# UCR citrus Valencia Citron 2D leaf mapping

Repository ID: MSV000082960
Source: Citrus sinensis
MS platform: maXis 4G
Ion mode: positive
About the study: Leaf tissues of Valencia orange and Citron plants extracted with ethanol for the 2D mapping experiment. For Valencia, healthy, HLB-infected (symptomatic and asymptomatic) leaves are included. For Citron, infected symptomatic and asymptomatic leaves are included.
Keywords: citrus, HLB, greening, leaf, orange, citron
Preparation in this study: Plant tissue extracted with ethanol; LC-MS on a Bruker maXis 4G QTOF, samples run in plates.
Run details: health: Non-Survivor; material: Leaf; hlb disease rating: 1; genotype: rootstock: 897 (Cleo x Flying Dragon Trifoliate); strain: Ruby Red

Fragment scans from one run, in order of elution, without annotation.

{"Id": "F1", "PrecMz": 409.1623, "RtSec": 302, "mz": [149.0607, 157.0186, 199.0320, 244.8504, 317.0266, 333.1668, 357.2401, 364.9124, 366.8729, 409.1615], "ab": [6, 6, 6, 8, 9, 7, 10, 13, 8, 100]}

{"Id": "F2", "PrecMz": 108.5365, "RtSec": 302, "mz": [87.0023, 88.0223, 96.0122, 100.0604, 105.0180], "ab": [100, 26, 19, 10, 23]}

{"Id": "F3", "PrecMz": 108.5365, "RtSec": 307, "mz": [87.0035, 94.0134, 95.9767, 95.9976, 96.0091], "ab": [100, 27, 10, 22, 18]}

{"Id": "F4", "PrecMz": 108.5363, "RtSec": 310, "mz": [87.0060, 89.3679, 89.5098, 96.0041, 98.5115, 106.5192], "ab": [18, 11, 8, 4, 100, 10]}

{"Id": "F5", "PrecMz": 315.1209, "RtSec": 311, "mz": [105.0303, 149.0578, 150.0637, 163.0393, 201.0037, 235.0598, 269.0766, 297.1773, 299.0843, 313.1099], "ab": [8, 100, 11, 8, 6, 6, 7, 7, 9, 15]}

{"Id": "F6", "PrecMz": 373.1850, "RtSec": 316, "mz": [129.0537, 169.0849, 187.0975, 197.0071, 327.0502, 330.0389, 345.0594, 346.0590, 360.0852, 373.1857], "ab": [12, 12, 62, 20, 31, 11, 100, 14, 25, 90]}

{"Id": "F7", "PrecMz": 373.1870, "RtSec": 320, "mz": [129.0553, 159.0696, 169.0847, 187.0961, 197.0032, 245.1502, 345.0592, 349.0090, 357.7142, 373.1869], "ab": [18, 13, 20, 30, 14, 13, 22, 13, 12, 100]}

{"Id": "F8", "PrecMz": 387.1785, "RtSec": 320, "mz": [105.0695, 106.0730, 111.0466, 121.0639, 122.0664, 129.0561, 147.0646, 267.1255, 385.1453, 387.1770], "ab": [100, 13, 4, 28, 7, 6, 6, 6, 8, 21]}

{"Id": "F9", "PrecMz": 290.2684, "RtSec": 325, "mz": [122.0807, 176.9956, 187.0408, 230.0926, 242.2460, 243.2521, 252.9070, 258.1285, 273.2192, 290.2693], "ab": [5, 5, 5, 7, 34, 8, 4, 6, 5, 100]}

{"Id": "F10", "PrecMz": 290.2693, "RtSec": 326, "mz": [88.0759, 122.0548, 157.0990, 162.0079, 242.2535, 266.0694, 272.2618, 275.0773, 275.1122, 290.2727], "ab": [9, 6, 7, 6, 29, 7, 6, 8, 7, 100]}

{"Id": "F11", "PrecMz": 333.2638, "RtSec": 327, "mz": [99.0816, 105.0338, 149.0580, 150.0636, 163.0383, 201.1476, 227.1088, 279.2290, 280.2378, 297.2419], "ab": [8, 11, 100, 12, 53, 14, 8, 12, 11, 9]}

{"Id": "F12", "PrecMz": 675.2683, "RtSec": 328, "mz": [497.1756, 556.2009, 557.1970, 629.2194, 630.2254, 631.2397, 632.2518, 633.2540, 647.2361, 675.2655], "ab": [27, 51, 37, 48, 41, 13, 21, 24, 21, 100]}

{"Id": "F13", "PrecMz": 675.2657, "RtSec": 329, "mz": [556.1935, 558.2004, 574.2137, 588.2187, 629.2178, 630.2222, 632.2530, 633.2560, 634.2622, 675.2658], "ab": [31, 17, 15, 13, 46, 19, 35, 46, 16, 100]}

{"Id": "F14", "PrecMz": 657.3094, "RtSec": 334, "mz": [227.0900, 227.1293, 245.1154, 245.1383, 246.1428, 267.1165, 413.1768, 453.2112, 454.2129, 657.3087], "ab": [2, 3, 2, 2, 2, 5, 17, 10, 3, 100]}

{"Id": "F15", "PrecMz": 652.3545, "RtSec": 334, "mz": [187.0975, 227.0919, 245.1386, 246.1404, 337.1044, 373.1907, 413.1948, 431.2256, 617.3251, 652.3521], "ab": [90, 32, 100, 25, 56, 73, 36, 45, 57, 75]}

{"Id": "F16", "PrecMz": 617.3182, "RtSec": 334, "mz": [111.0425, 129.0538, 169.0853, 187.0956, 227.1295, 245.1368, 245.9404, 246.1424, 292.9234, 617.3146], "ab": [34, 31, 29, 32, 46, 34, 40, 28, 22, 100]}

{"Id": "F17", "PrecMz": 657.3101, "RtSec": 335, "mz": [112.0317, 135.0089, 187.0947, 227.0851, 245.1361, 413.1779, 415.1854, 453.2172, 461.3093, 657.3082], "ab": [3, 4, 7, 9, 8, 26, 5, 6, 3, 100]}

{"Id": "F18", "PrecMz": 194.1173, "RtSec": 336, "mz": [135.1213, 136.0511, 137.0512, 147.0366, 161.0342, 169.9202, 170.1404, 177.1080, 188.0698, 194.1185], "ab": [7, 9, 6, 9, 8, 10, 7, 9, 9, 100]}

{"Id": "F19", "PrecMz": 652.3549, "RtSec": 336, "mz": [169.0862, 187.0967, 245.1388, 246.1432, 337.1003, 413.1789, 431.2317, 559.2751, 618.3121, 652.3498], "ab": [28, 38, 100, 17, 57, 42, 35, 28, 19, 45]}

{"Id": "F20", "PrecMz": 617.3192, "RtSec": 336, "mz": [129.0576, 169.0856, 187.0962, 227.1319, 245.1367, 245.9355, 337.1307, 411.9694, 475.9934, 617.3154], "ab": [20, 27, 34, 18, 41, 22, 13, 12, 13, 100]}

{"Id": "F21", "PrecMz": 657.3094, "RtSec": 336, "mz": [187.0969, 246.1409, 267.1217, 337.0990, 342.9567, 413.1797, 414.1846, 453.2109, 654.3560, 657.3112], "ab": [2, 2, 6, 2, 2, 15, 5, 13, 3, 100]}

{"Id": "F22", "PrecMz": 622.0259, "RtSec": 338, "mz": [243.9420, 247.9393, 269.9433, 288.9246, 331.9500, 455.9856, 475.9967, 477.9967, 540.0102, 622.0289], "ab": [4, 6, 4, 4, 6, 6, 7, 4, 17, 100]}

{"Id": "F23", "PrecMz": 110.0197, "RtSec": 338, "mz": [77.9978, 86.0031, 87.0043, 87.0727, 96.0075, 97.0215, 100.0089, 105.0166, 108.0185], "ab": [17, 17, 100, 14, 61, 17, 14, 18, 15]}

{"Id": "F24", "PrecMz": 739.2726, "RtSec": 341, "mz": [215.0296, 365.0620, 366.0679, 367.1519, 368.1560, 380.0845, 395.1102, 396.1142], "ab": [7, 14, 3, 37, 6, 6, 100, 14]}

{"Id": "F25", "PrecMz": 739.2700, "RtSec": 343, "mz": [215.0295, 365.0601, 365.1320, 366.0634, 367.1519, 368.1508, 380.0850, 395.1110, 396.1179, 413.1190], "ab": [5, 7, 4, 8, 27, 11, 5, 100, 15, 7]}

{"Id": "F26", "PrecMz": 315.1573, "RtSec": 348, "mz": [105.0320, 135.1163, 149.0599, 159.0462, 163.0396, 217.1614, 226.9222, 251.0037, 278.9770, 310.9664], "ab": [17, 32, 100, 9, 91, 11, 8, 8, 8, 8]}

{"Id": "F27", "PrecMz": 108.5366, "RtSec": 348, "mz": [86.0059, 87.0047, 88.0074, 90.9460, 96.0100, 98.0126, 100.0150], "ab": [26, 51, 27, 25, 100, 38, 10]}

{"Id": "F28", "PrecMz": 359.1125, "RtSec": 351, "mz": [152.1394, 163.0744, 166.0423, 190.0636, 327.0748, 342.7728, 343.0827, 344.0968, 357.1352, 359.1145], "ab": [13, 23, 12, 14, 13, 12, 32, 22, 16, 100]}

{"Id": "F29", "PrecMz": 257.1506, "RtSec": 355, "mz": [147.1190, 158.9224, 187.9760, 214.0363, 216.8994, 216.9342, 225.0836, 239.1524, 247.2796, 257.1512], "ab": [15, 10, 11, 9, 12, 19, 15, 28, 20, 100]}

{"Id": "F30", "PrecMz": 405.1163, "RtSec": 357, "mz": [165.0571, 227.0614, 317.0183, 332.0534, 347.0772, 357.0559, 372.0870, 375.0739, 390.0933, 405.1199], "ab": [5, 3, 3, 5, 17, 13, 5, 12, 4, 100]}

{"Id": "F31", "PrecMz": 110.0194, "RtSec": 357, "mz": [85.9969, 87.0044, 88.0062, 95.9901, 96.0088, 97.0125, 98.0142, 99.0142, 105.0124, 107.0189], "ab": [12, 100, 17, 13, 60, 15, 19, 32, 15, 14]}

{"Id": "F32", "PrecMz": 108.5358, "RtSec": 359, "mz": [77.9992, 86.0120, 86.9878, 87.0010, 96.0112], "ab": [49, 57, 48, 38, 100]}

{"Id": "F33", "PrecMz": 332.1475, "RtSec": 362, "mz": [105.0341, 125.1342, 135.0070, 149.0592, 150.0699, 153.1106, 163.0392, 228.9358, 297.1476, 311.3333], "ab": [10, 7, 9, 100, 8, 8, 11, 9, 9, 9]}

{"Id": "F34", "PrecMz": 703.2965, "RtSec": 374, "mz": [497.1820, 537.3056, 631.2450, 657.2509, 658.2623, 659.2670, 699.3608, 700.3660, 701.3633, 703.3002], "ab": [19, 12, 11, 18, 16, 13, 29, 83, 14, 100]}

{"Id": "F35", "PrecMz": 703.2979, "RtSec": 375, "mz": [484.1760, 497.1840, 657.2556, 658.2610, 659.2611, 699.3556, 700.2799, 700.3580, 701.3624, 703.2964], "ab": [8, 7, 9, 17, 11, 32, 8, 63, 23, 100]}

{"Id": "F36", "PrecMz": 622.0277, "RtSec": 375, "mz": [169.0599, 243.9364, 244.8853, 246.9256, 269.9350, 274.9321, 393.9643, 476.0056, 477.9946, 622.0302], "ab": [5, 11, 5, 7, 12, 6, 7, 5, 8, 100]}

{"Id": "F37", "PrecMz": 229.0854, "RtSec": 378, "mz": [144.9919, 149.0588, 175.0078, 175.0388, 176.0452, 181.9481, 186.9599, 187.0398, 201.0562, 229.0836], "ab": [7, 6, 8, 26, 8, 14, 8, 14, 10, 100]}

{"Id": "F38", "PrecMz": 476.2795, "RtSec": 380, "mz": [79.0518, 174.0332, 177.9197, 216.0592, 335.1054, 335.2561, 336.2594, 444.1976, 473.2937, 476.2805], "ab": [4, 4, 6, 4, 4, 100, 29, 4, 4, 21]}

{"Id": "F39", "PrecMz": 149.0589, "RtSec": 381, "mz": [80.9462, 90.9599, 107.0727, 109.0660, 113.9549, 122.0188, 132.9906, 149.0598], "ab": [7, 6, 9, 8, 6, 25, 10, 100]}

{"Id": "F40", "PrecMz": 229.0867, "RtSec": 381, "mz": [95.9631, 146.9581, 147.0462, 163.0391, 163.9485, 173.0621, 175.0383, 204.9731, 223.9452, 229.0875], "ab": [10, 6, 7, 7, 10, 6, 30, 6, 7, 100]}

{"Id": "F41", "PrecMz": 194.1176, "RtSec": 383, "mz": [126.1377, 135.0473, 146.9811, 148.9817, 152.0339, 152.9494, 169.9604, 170.0356, 179.0454, 194.1189], "ab": [9, 26, 11, 17, 15, 19, 12, 18, 13, 100]}

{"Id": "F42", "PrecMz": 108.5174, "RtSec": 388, "mz": [87.0062, 96.0097, 97.5155, 98.5116, 105.5145], "ab": [16, 24, 17, 100, 8]}

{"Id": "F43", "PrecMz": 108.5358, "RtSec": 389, "mz": [87.0038, 93.7859, 97.5155, 98.3676, 98.5124], "ab": [20, 7, 7, 3, 100]}

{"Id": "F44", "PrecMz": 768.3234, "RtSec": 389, "mz": [135.1188, 153.1270, 154.1327, 165.0527, 389.0870, 401.1278, 419.1312, 420.1409, 563.1490, 768.3179], "ab": [23, 75, 13, 7, 17, 9, 100, 17, 8, 51]}

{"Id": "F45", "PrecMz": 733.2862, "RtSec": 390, "mz": [93.0708, 135.1150, 151.0780, 239.1828, 241.0747, 389.0825, 419.1332, 420.1328, 504.1489, 564.1674], "ab": [12, 23, 10, 8, 13, 14, 100, 12, 16, 8]}

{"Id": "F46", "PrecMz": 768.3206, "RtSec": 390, "mz": [135.1153, 153.1286, 154.1316, 363.1435, 386.0975, 389.0844, 404.1050, 419.1351, 420.1374, 768.3303], "ab": [26, 79, 7, 8, 7, 16, 9, 100, 22, 40]}

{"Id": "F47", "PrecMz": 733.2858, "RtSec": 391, "mz": [93.0705, 135.1161, 363.1538, 371.0721, 389.0858, 401.1208, 419.1404, 420.1306, 474.0759, 563.1639], "ab": [13, 17, 14, 11, 38, 13, 100, 22, 12, 19]}

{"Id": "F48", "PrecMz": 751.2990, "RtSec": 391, "mz": [93.0680, 135.1144, 153.1260, 154.1271, 177.1165, 361.0989, 389.0957, 419.1359, 420.1409, 711.9565], "ab": [6, 16, 100, 10, 6, 13, 9, 18, 7, 6]}

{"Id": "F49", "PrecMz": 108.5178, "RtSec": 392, "mz": [87.0023, 96.0091], "ab": [100, 37]}

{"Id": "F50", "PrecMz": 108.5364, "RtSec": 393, "mz": [85.9459, 86.0203, 87.0015, 90.9456, 96.0089, 97.0691], "ab": [28, 18, 100, 26, 83, 16]}

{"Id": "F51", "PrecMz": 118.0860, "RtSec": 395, "mz": [99.9474, 118.0848], "ab": [12, 100]}

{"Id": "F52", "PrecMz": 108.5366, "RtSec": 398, "mz": [82.9977, 86.0073, 86.9868, 87.0040, 95.0101, 96.0126, 98.0154], "ab": [49, 44, 31, 100, 41, 72, 32]}

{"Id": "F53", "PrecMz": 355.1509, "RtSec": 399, "mz": [75.0268, 122.1082, 147.0459, 153.1299, 203.0333, 204.0370, 215.0329, 227.0387, 231.0988, 355.1544], "ab": [10, 12, 13, 34, 100, 18, 24, 11, 12, 13]}

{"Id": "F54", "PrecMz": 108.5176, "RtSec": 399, "mz": [77.9978, 87.0035, 96.0090, 107.0083], "ab": [19, 100, 82, 30]}

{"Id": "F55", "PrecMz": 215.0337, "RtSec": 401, "mz": [131.0490, 132.0555, 158.8074, 159.0461, 167.9892, 177.0599, 187.0373, 194.9619, 199.0468, 215.0313], "ab": [18, 5, 5, 6, 6, 5, 12, 8, 5, 100]}

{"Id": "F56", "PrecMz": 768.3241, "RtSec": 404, "mz": [135.1160, 153.1283, 154.1315, 200.0724, 241.0704, 371.0680, 401.1211, 402.1280, 419.1334, 768.3275], "ab": [16, 77, 18, 13, 12, 12, 100, 18, 36, 22]}

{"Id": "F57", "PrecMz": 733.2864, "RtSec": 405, "mz": [93.0686, 135.1161, 371.0782, 377.1342, 389.0823, 401.1225, 402.1285, 403.1212, 419.1330, 420.1340], "ab": [9, 27, 11, 22, 17, 100, 28, 7, 28, 19]}

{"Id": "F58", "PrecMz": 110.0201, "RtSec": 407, "mz": [77.9994, 86.0064, 86.8687, 87.0047, 87.9972, 96.0108, 99.0132, 99.0554, 105.0120, 107.0179], "ab": [15, 12, 13, 100, 15, 95, 41, 9, 14, 10]}

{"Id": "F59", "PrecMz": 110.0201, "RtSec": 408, "mz": [87.0042, 90.9472, 95.0324, 96.0094, 97.0096, 99.0163, 105.0163, 106.0141, 107.0161, 108.0152], "ab": [100, 12, 15, 80, 13, 15, 19, 15, 13, 15]}

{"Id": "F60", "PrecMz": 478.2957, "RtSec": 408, "mz": [251.0661, 281.8008, 303.0654, 303.2261, 307.1141, 337.2739, 338.2784, 454.9366, 460.2241, 471.2168], "ab": [12, 14, 13, 13, 12, 100, 13, 13, 12, 13]}
